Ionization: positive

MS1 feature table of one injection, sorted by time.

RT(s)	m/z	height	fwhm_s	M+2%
1098	110.978	1.1e1	13	-
1098	296.869	1.0e1	8	-
1099	108.966	1.4e1	16	-
1099	516.689	9.5e0	10	-
1099	698.558	5.1e0	6	-
1100	135.947	1.2e1	7	-
1100	293.836	1.0e1	8	-
1101	328.850	1.3e1	15	-
1102	407.747	1.5e1	16	-
1102	236.947	1.4e1	7	-
1102	404.771	1.0e1	8	-
1102	293.880	1.0e1	8	-
1102	379.845	9.1e0	7	-
1103	304.860	2.8e1	11	-
1103	380.851	1.7e1	15	-
1103	444.776	1.4e1	14	-
1104	383.844	1.5e1	14	-
1104	339.814	8.1e0	8	-
1104	149.955	6.1e0	9	-
1105	301.858	2.1e1	11	-
1105	441.774	1.2e1	7	-
1105	329.855	1.1e1	9	-
1105	390.883	7.1e0	9	-
1106	133.981	8.1e0	7	-
1106	553.665	5.1e0	9	-
1107	114.973	2.7e1	12	-
1107	265.870	1.4e1	9	-
1107	126.967	1.1e1	9	-
1108	156.975	8.1e0	5	-
1108	343.808	5.1e0	9	-
1109	185.989	1.3e1	17	-
1109	435.788	1.1e1	8	-
1109	110.983	1.0e1	14	-
1109	183.970	9.1e0	7	-
1110	331.861	1.0e1	6	-
1110	176.977	4.1e0	6	-
1111	385.849	1.1e1	9	-
1111	284.856	6.1e0	10	-
1112	298.864	2.3e1	6	-
1112	303.875	1.8e1	14	-
1112	406.762	1.4e1	8	-
1112	179.001	9.1e0	6	-
1112	337.832	4.1e0	5	-
1113	159.965	1.5e1	10	-
1113	116.952	7.5e0	11	-
1115	408.778	1.7e1	17	-
1115	113.944	9.1e0	10	-
1115	126.975	8.8e0	8	-
1115	118.949	7.1e0	6	-
1115	100.011	5.1e0	11	-
1115	469.732	4.1e0	5	-
1116	117.940	2.4e1	10	-
1116	117.967	1.2e1	9	-
1116	103.968	1.0e1	4	-
1117	113.964	2.6e1	4	-
1117	223.071	1.1e1	10	-
1118	130.968	1.7e1	9	-
1118	382.849	1.3e1	18	-
1118	290.905	6.1e0	6	-
1119	195.919	1.0e1	17	-
1119	558.651	3.0e0	9	-
1120	383.854	1.0e1	9	-
1120	440.784	6.1e0	9	-
1121	578.644	5.1e0	10	-
1121	220.438	4.1e0	8	-
1122	259.857	1.8e1	10	-
1122	130.971	1.7e1	13	-
1122	153.960	4.1e0	9	-
1123	154.972	2.9e1	14	-
1123	110.979	1.0e1	12	-
1123	439.754	5.1e0	8	-
1123	558.711	3.3e0	9	-
1124	281.055	1.4e1	13	-
1124	113.940	7.2e0	15	-
1125	108.965	1.2e1	5	-
1125	179.073	6.1e0	6	-
1125	149.956	6.1e0	11	-
1126	448.763	1.1e1	6	-
1126	379.850	8.4e0	12	-
1127	117.963	1.4e1	6	-
1128	185.988	1.3e1	8	-
1128	298.858	1.0e1	7	-
1128	221.094	7.1e0	9	-
1129	159.967	1.4e1	16	-
1129	285.842	1.3e1	12	-
1129	138.976	1.2e1	6	-
1129	433.746	8.2e0	18	-
1129	124.957	5.1e0	6	-
1129	148.941	3.0e0	13	-
1130	223.077	1.3e1	10	-
1130	301.858	1.3e1	5	-
1130	135.945	7.8e0	7	-
1131	300.864	1.5e1	8	-
1131	399.756	6.1e0	10	-
1131	109.969	4.1e0	7	-
1132	182.969	2.4e1	8	-
1132	255.856	7.1e0	6	-
1132	144.995	6.1e0	11	-
1132	119.979	5.1e0	11	-
1132	128.031	4.1e0	7	-
1133	408.784	9.1e0	7	-
1133	429.763	8.1e0	6	-
1133	308.903	3.0e0	6	-
1135	250.873	1.0e1	6	-
1135	185.994	9.1e0	18	-
1135	156.967	6.9e0	12	-
1136	163.942	1.5e1	6	-
1136	125.969	1.5e1	16	-
1136	409.752	1.0e1	8	-
1137	297.086	2.2e1	16	-
1137	110.983	8.1e0	7	-
1137	112.956	6.1e0	11	-
1137	119.979	5.1e0	11	-
1138	179.070	6.1e0	8	-
1139	405.795	8.1e0	11	-
1139	107.951	6.1e0	9	-
1140	125.971	1.6e1	5	-
1140	384.849	6.5e0	9	-
1140	451.752	6.1e0	10	-
1141	137.971	1.6e1	8	-
1141	146.961	1.3e1	6	-
1141	431.752	5.5e0	13	-
1141	535.829	5.1e0	9	-
1141	385.847	3.0e0	10	-
1142	161.976	1.9e1	18	-
1142	135.949	1.5e1	16	-
1143	116.960	1.9e1	7	-
1144	405.745	1.1e1	6	-
1144	105.968	7.1e0	8	-
1145	154.972	3.0e1	10	-
1145	298.090	1.0e1	8	-
1145	155.972	9.1e0	6	-
1146	110.981	1.0e1	8	-
1147	244.888	7.1e0	11	-
1147	419.905	3.0e0	9	-
1149	161.973	1.3e1	18	-
1149	116.954	1.3e1	8	-
1149	402.750	9.1e0	12	-
1149	258.863	8.7e0	7	-
1150	470.710	5.1e0	7	-
1151	265.872	1.3e1	13	-
1153	179.072	5.1e0	10	-
1154	113.943	1.0e1	7	-
1155	221.084	1.0e1	9	-
1156	113.966	1.1e1	11	-
1156	306.893	1.1e1	5	-
1156	118.947	8.1e0	8	-
1156	126.972	8.1e0	14	-
1157	405.754	1.0e1	15	-
1158	265.866	1.2e1	10	-
1159	255.858	5.1e0	6	-
1160	130.974	8.1e0	10	-
1160	102.964	7.1e0	6	-
1160	223.992	5.1e0	10	-
1161	117.935	1.7e1	11	-
1161	130.968	1.3e1	10	-
1161	221.088	1.1e1	8	-
1161	120.953	3.0e0	9	-
1162	147.955	2.4e1	37	-
1162	124.959	9.5e0	4	-
1163	114.957	2.7e1	9	-
1164	118.947	5.1e0	4	-
1165	116.958	1.4e1	7	-
